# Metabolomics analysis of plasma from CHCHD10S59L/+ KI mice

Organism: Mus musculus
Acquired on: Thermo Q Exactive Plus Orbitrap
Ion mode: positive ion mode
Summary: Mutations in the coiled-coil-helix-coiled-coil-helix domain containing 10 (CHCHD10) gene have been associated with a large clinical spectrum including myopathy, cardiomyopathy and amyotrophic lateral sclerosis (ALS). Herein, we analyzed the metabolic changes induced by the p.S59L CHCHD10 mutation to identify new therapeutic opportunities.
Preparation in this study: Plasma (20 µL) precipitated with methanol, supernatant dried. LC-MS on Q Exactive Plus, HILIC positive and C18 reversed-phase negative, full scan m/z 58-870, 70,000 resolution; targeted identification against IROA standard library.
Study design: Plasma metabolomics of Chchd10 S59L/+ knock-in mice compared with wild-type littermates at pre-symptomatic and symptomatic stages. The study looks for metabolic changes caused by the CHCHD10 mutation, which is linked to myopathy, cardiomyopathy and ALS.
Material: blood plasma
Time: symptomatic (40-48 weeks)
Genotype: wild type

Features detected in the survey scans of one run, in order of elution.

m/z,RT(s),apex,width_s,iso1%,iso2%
175.108,607,1.1e6,6,-,-
542.325,607,4.9e5,3,36,-
506.362,607,4.4e5,3,27,-
271.666,607,4.4e5,3,-,-
490.292,607,3.6e5,3,40,-
112.076,607,8.9e5,16,-,-
574.315,607,4.0e5,3,41,-
214.083,608,3.1e5,3,-,-
539.355,608,6.7e5,5,-,-
195.123,608,3.3e5,11,-,-
319.224,609,9.5e5,3,19,-
114.092,609,6.7e5,10,-,-
61.041,609,6.1e5,9,-,-
162.057,609,2.8e5,3,-,-
74.097,609,9.4e5,6,-,-
59.074,609,7.8e5,5,-,-
156.042,609,1.1e6,6,-,-
562.352,609,9.4e5,3,34,-
255.134,609,4.8e5,3,-,-
348.071,610,1.9e6,4,-,-
297.179,610,4.2e5,3,-,-
544.341,610,3.3e5,5,-,-
504.343,610,2.8e5,4,-,-
186.957,610,3.0e5,2,-,-
176.140,610,3.5e5,5,-,-
159.115,610,2.9e5,4,-,-
236.939,610,2.8e5,3,-,-
257.148,610,1.9e6,3,9,-
140.068,610,1.6e6,6,-,-
315.229,610,1.1e6,2,17,-
59.074,611,8.0e5,2,-,-
196.097,611,3.4e5,5,-,-
184.072,611,6.7e5,5,-,-
370.053,611,2.7e5,5,-,-
60.045,612,4.1e5,35,-,-
294.109,613,2.8e5,3,-,-
74.097,613,1.0e6,11,-,-
510.320,614,3.4e5,9,-,-
664.384,614,7.9e5,3,38,12
520.342,614,6.6e5,2,-,-
524.373,614,5.4e5,2,-,-
279.171,614,4.6e5,4,23,-
191.103,614,2.8e5,5,-,-
174.113,615,5.8e5,4,-,-
558.320,615,1.2e6,4,31,-
152.071,615,8.4e5,4,10,-
480.346,615,3.9e5,4,29,-
60.045,615,3.5e5,2,-,-
249.153,616,2.7e5,5,-,-
576.331,617,5.7e5,5,-,-
248.150,617,2.1e6,6,-,-
176.129,617,4.9e5,4,9,-
468.346,617,2.7e5,3,27,-
86.061,618,6.4e5,4,-,-
213.124,618,5.6e5,7,-,-
130.050,618,3.3e5,7,-,-
540.368,618,3.2e5,5,46,-
72.082,618,7.7e5,13,-,-
132.077,618,7.0e5,7,-,-
187.108,619,4.5e5,4,10,-
267.664,619,1.4e6,4,29,-
189.124,619,1.4e6,4,12,-
138.055,619,8.7e5,5,-,-
572.276,619,3.1e5,4,31,-
141.066,620,1.0e6,4,-,-
590.310,620,3.7e5,3,-,-
556.303,620,7.3e5,5,-,-
86.061,620,6.0e5,5,-,-
61.041,620,5.9e5,7,-,-
70.066,620,4.9e5,22,-,-
678.400,620,3.6e5,2,44,-
146.109,621,6.4e5,4,-,-
188.103,621,3.8e5,5,-,-
58.066,621,4.2e5,2,-,-
145.100,622,1.1e6,4,5,-
114.092,622,5.7e5,10,-,-
84.081,622,5.5e5,5,-,-
202.155,622,2.5e5,5,-,-
518.325,622,1.7e6,4,30,-
166.084,622,6.5e5,4,-,-
267.135,622,5.3e5,4,-,-
124.087,622,4.0e5,243,-,-
224.627,622,2.9e5,3,-,-
560.336,622,2.9e5,8,-,-
129.066,622,1.8e6,4,8,-
259.666,622,1.2e6,3,37,-
58.066,622,4.6e5,1,-,-
547.387,622,5.9e5,4,41,-
182.058,622,3.6e5,4,-,-
112.076,623,6.5e5,7,-,-
61.041,623,5.3e5,2,-,-
574.315,623,5.3e5,4,31,-
144.056,623,4.3e5,3,-,-
204.124,624,2.5e5,8,-,-
454.330,624,3.8e5,3,29,-
110.072,624,3.1e5,3,-,-
600.331,625,4.1e5,24,35,11
588.271,626,8.7e5,3,32,9
614.310,626,3.3e5,4,34,-
572.297,626,2.0e6,3,30,-
166.087,626,2.9e5,5,-,-
537.339,626,2.0e6,4,-,-
104.108,627,9.2e5,18,-,-
511.324,627,7.2e5,8,-,-
112.076,627,5.8e5,1,-,-
508.305,627,4.1e5,5,-,-
532.304,627,3.1e5,7,-,-
538.353,627,1.3e6,7,30,-
144.066,628,1.1e6,4,-,-
566.310,628,3.2e5,7,31,-
61.041,628,5.2e5,4,-,-
533.371,629,4.4e5,4,-,-
406.271,629,3.9e5,5,27,-
342.140,629,2.0e6,1,12,-
319.151,629,6.5e5,1,-,-
364.122,629,5.4e5,1,-,-
305.135,629,4.2e5,1,-,-
330.203,629,2.7e5,1,-,-
112.076,630,9.4e5,8,-,-
197.090,630,7.0e5,4,-,-
191.103,630,1.6e6,3,8,-
152.071,630,3.2e5,5,-,-
72.045,631,4.9e5,5,-,-
650.369,631,9.4e5,3,37,8
576.331,631,8.9e5,13,35,-
74.097,632,9.7e5,40,-,-
61.041,632,5.0e5,3,-,-
102.092,633,4.1e5,2,-,-
114.067,633,3.3e5,10,-,-
61.041,634,5.5e5,7,-,-
578.347,634,3.6e5,17,-,-
102.092,634,4.2e5,9,-,-
114.092,634,5.7e5,19,-,-
508.305,635,9.1e5,5,24,-
130.050,635,3.3e5,2,-,-
265.155,636,5.8e5,4,17,-
592.326,636,1.2e6,5,31,-
614.311,636,4.3e5,7,35,-
100.076,637,3.8e5,25,-,-
190.119,637,1.3e6,4,8,-
513.339,638,3.0e5,5,-,-
512.336,639,1.1e6,7,-,-
548.300,639,8.9e5,5,31,-
594.342,639,3.0e5,3,33,-
342.140,640,2.6e5,2,-,-
130.050,640,6.3e5,5,-,-
112.076,640,5.4e5,4,-,-
195.074,640,3.6e5,3,-,-
102.056,641,7.5e5,5,5,-
130.050,641,6.9e5,1,-,-
61.041,641,5.4e5,2,-,-
590.311,642,1.7e6,5,30,-
201.124,642,6.1e5,4,12,-
112.076,642,5.6e5,2,-,-
61.041,643,5.4e5,2,-,-
166.087,643,9.0e5,5,12,-
138.055,643,2.0e6,4,8,-
179.005,643,1.8e6,4,6,-
112.076,644,5.3e5,3,-,-
566.311,644,5.5e5,4,30,-
120.102,644,3.5e5,1,-,-
214.059,645,1.3e6,4,9,10
342.141,645,3.7e5,2,-,-
114.056,645,4.3e5,6,-,-
113.072,645,1.1e6,5,-,-
70.066,645,9.0e5,7,5,-
72.082,645,7.5e5,36,-,-
120.102,645,3.5e5,2,-,-
115.087,646,3.2e5,5,-,-
574.314,646,8.4e5,6,-,-
114.092,646,4.8e5,1,-,-
112.076,646,4.8e5,1,-,-
143.082,647,9.1e5,4,6,-
590.287,647,3.6e5,5,35,12
534.320,647,3.1e5,6,33,-
187.145,647,7.0e5,5,12,-
167.082,647,3.7e5,4,-,-
114.092,648,5.0e5,3,-,-
325.249,648,2.8e5,1,31,-
112.076,649,5.1e5,3,-,-
230.151,650,4.2e5,4,16,-
86.061,651,8.6e5,37,-,-
477.309,653,3.5e5,3,30,-
178.087,653,3.7e5,5,19,-
102.092,655,4.2e5,55,-,-
120.102,655,3.8e5,62,-,-
112.076,655,5.8e5,20,-,-
229.119,655,5.1e5,4,-,-
614.348,656,1.6e6,3,68,-
615.351,657,3.9e5,3,-,-
61.041,657,6.0e5,12,-,-
342.141,659,2.6e5,2,-,-
114.092,660,6.1e5,10,9,-
482.253,660,5.8e5,3,27,-
74.061,660,5.7e5,121,-,-
680.416,660,3.2e5,3,31,-
455.140,660,7.6e5,3,20,-
258.145,660,2.5e5,3,-,-
229.155,660,1.1e6,43,12,-
276.102,660,8.5e5,4,-,-
556.399,660,3.5e5,3,33,-
566.311,661,8.7e5,7,26,-
262.140,661,5.7e5,6,-,-
114.092,661,5.2e5,1,-,-
167.057,661,5.1e5,5,13,12
616.327,661,3.5e5,5,30,-
584.068,661,3.4e5,4,33,-
132.077,661,5.2e5,12,-,-
170.118,661,3.3e5,8,-,-
325.249,661,2.7e5,2,-,-
102.056,661,1.8e6,6,-,-
199.072,661,1.1e6,5,11,-
143.082,662,1.8e6,5,7,-
149.027,662,1.4e6,5,-,-
564.295,662,9.4e5,4,24,-
218.080,662,6.3e5,5,-,-
145.097,662,6.2e5,5,-,-
433.158,662,5.7e5,4,17,-
594.342,662,4.8e5,7,34,-
309.130,662,4.5e5,17,14,-
168.049,662,4.5e5,5,-,-
75.027,662,2.7e5,5,-,-
86.061,662,5.8e5,2,-,-
61.041,662,5.7e5,4,-,-
496.341,662,2.1e6,1,21,-
520.341,662,6.7e5,1,28,-
524.373,662,4.0e5,3,27,-
74.024,662,4.0e5,5,-,-
215.067,662,3.2e5,6,-,-
522.357,662,3.1e5,1,-,-
608.321,663,2.6e5,9,-,-
61.041,663,5.8e5,2,-,-
614.311,663,5.0e5,8,35,-
113.964,663,2.8e5,19,-,-
498.357,663,5.8e5,3,26,-
693.023,663,2.5e5,7,25,-
604.290,663,2.5e5,7,42,-
344.015,664,2.1e6,10,11,-
691.014,664,1.6e6,10,53,-
708.041,665,6.0e5,10,32,-
598.337,665,3.5e5,7,27,-
159.077,665,8.1e5,5,9,-
235.093,665,6.0e5,11,-,-
86.061,665,5.8e5,3,-,-
497.345,665,2.5e5,2,-,-
300.025,666,3.1e5,10,-,-
336.193,666,4.5e5,4,19,-
141.959,666,2.8e5,20,-,-
391.069,666,2.6e5,19,19,-
160.061,666,3.1e5,5,-,-
470.253,666,3.6e5,3,27,-
144.983,666,3.0e5,13,-,-
182.986,667,5.6e5,20,-,-
61.041,667,5.4e5,2,-,-
474.227,667,5.1e5,4,23,-
381.987,669,2.8e5,18,-,-
568.326,670,5.7e5,7,-,-
114.092,670,5.3e5,7,-,-
593.330,670,2.7e5,15,-,-
367.993,670,5.4e5,29,-,-
384.216,671,6.3e5,3,20,-
652.384,671,3.9e5,3,40,-
590.311,671,1.3e6,13,31,-
464.242,671,3.2e5,3,-,-
112.076,673,5.4e5,5,-,-
148.043,674,2.1e6,4,6,6
205.082,674,2.7e5,4,-,-
244.166,678,2.5e5,4,12,-
452.242,678,2.7e5,3,27,-
454.221,678,2.4e5,6,22,-
568.326,679,1.1e6,5,30,-
61.041,679,6.0e5,21,-,-
309.193,680,1.3e6,4,17,-
112.076,680,5.3e5,6,-,-
440.242,681,9.5e5,4,21,4
480.237,681,8.4e5,3,26,-
198.088,681,4.1e5,4,10,-
144.102,685,1.6e6,4,8,-
590.311,685,5.0e5,5,31,-
112.076,686,5.1e5,4,-,-
509.336,686,2.7e5,3,29,-
532.305,686,2.4e5,3,35,-
309.130,686,3.6e5,7,-,-
132.066,686,6.2e5,5,-,-
275.661,686,3.1e5,2,30,-
450.226,687,1.5e6,3,24,5
160.061,687,1.4e6,3,-,-
229.119,687,1.0e6,5,-,-
247.093,687,5.8e5,3,10,-
622.301,687,3.3e5,5,30,-
114.092,688,5.7e5,16,-,-
496.341,688,5.6e5,1,32,-
442.221,688,3.5e5,3,22,-
218.975,688,2.5e5,8,-,-
143.082,688,8.6e5,5,-,-
112.076,689,5.4e5,1,-,-
61.041,689,5.3e5,1,-,-
480.237,689,3.5e5,3,22,-
448.211,689,7.7e5,5,25,-
114.092,689,5.0e5,10,-,-
550.315,689,3.3e5,4,31,-
566.311,689,2.5e5,10,29,-
152.071,691,3.0e5,6,11,-
464.242,692,3.5e5,4,21,-
504.829,692,2.7e5,5,59,-
86.061,692,5.7e5,68,-,-
216.064,693,3.2e5,3,-,-
496.341,695,6.4e5,1,28,-
438.227,696,9.3e5,4,21,4
496.341,696,4.3e5,1,-,-
212.104,697,7.4e5,4,11,-
462.227,698,4.6e5,3,24,-
442.221,699,1.7e6,4,19,4
466.221,700,2.9e5,4,27,-
102.092,700,3.7e5,50,7,-
608.321,701,4.3e5,7,34,-
100.076,701,3.9e5,118,-,-
496.341,702,2.7e5,2,-,-
60.045,703,4.4e5,103,-,-
112.076,704,5.5e5,16,-,-
141.066,705,1.2e6,5,-,-
112.076,706,5.1e5,3,-,-
70.066,706,3.7e5,17,-,-
114.092,708,5.1e5,10,-,-
434.195,709,6.4e5,5,20,-
114.092,709,5.1e5,27,-,-
120.102,710,3.4e5,6,-,-
691.014,710,3.2e5,18,42,16
412.211,710,1.5e6,5,20,4
496.341,712,8.5e5,1,26,-
520.341,712,3.0e5,1,-,-
440.242,712,3.3e5,3,21,-
478.221,713,3.8e5,4,25,-
424.211,716,2.0e6,4,-,-
425.214,717,4.0e5,4,-,-
112.076,717,5.3e5,11,-,-
570.342,717,6.2e5,22,32,-
143.997,717,4.6e5,31,-,-
70.066,717,3.6e5,3,-,-
70.066,720,3.6e5,17,-,-
212.104,720,2.8e5,4,-,-
112.076,721,4.9e5,2,-,-
428.206,722,1.0e6,4,19,3
468.237,722,7.5e5,4,25,-
276.120,724,3.6e5,4,13,-
241.155,725,2.7e5,46,-,-
84.960,725,7.7e5,68,-,-
143.997,727,5.3e5,26,-,-
420.180,728,2.6e5,4,19,-
475.789,728,1.4e6,5,53,-
104.071,728,2.7e5,37,-,-
474.782,730,2.9e5,5,-,-
469.789,733,1.1e6,6,55,-
112.076,734,5.3e5,14,-,-
120.102,734,3.5e5,64,-,-
481.755,736,2.5e5,5,53,-
114.092,737,4.8e5,2,-,-
496.341,737,3.6e5,1,28,-
125.987,737,1.8e6,69,4,-
208.040,738,4.4e5,65,-,-
185.024,738,2.6e5,66,-,-
70.066,740,3.6e5,11,-,-
450.190,741,2.7e5,4,-,-
441.758,742,3.8e5,11,54,-
148.043,744,3.1e5,1,-,-
408.180,746,8.7e5,6,19,-
205.083,746,8.2e5,6,-,-
143.997,746,4.5e5,8,-,-
148.043,746,1.0e6,4,6,6
104.108,747,4.6e5,17,-,-
104.071,747,2.8e5,58,-,-
452.206,748,2.8e5,4,-,-
455.774,748,1.7e6,6,51,-
184.170,749,2.6e5,7,-,-
496.341,749,2.9e5,1,-,-
102.092,750,3.6e5,21,-,-
422.195,751,1.2e6,4,20,3
143.997,754,3.7e5,6,-,-
70.066,755,3.5e5,20,-,-
496.341,755,2.5e5,3,-,-
441.758,756,5.8e5,6,47,-
428.244,756,6.0e5,10,27,-
489.769,756,3.1e5,8,55,-
427.742,758,1.2e6,11,-,-
449.769,758,2.7e5,14,-,-
448.766,759,1.7e6,13,51,-
480.201,759,2.9e5,4,26,-
266.161,762,1.4e6,4,12,-
114.067,762,3.6e5,30,-,-
230.151,763,1.0e6,5,10,-
424.174,763,2.4e5,3,-,-
496.341,765,2.7e5,1,-,-
394.164,766,6.8e5,4,21,-
447.758,767,3.4e5,14,55,-
74.061,767,5.1e5,68,-,-
435.252,767,1.2e6,13,-,-
428.244,769,7.4e5,7,-,-
438.190,770,7.2e5,4,21,-
427.742,770,1.4e6,7,15,-
408.179,772,7.6e5,4,20,-
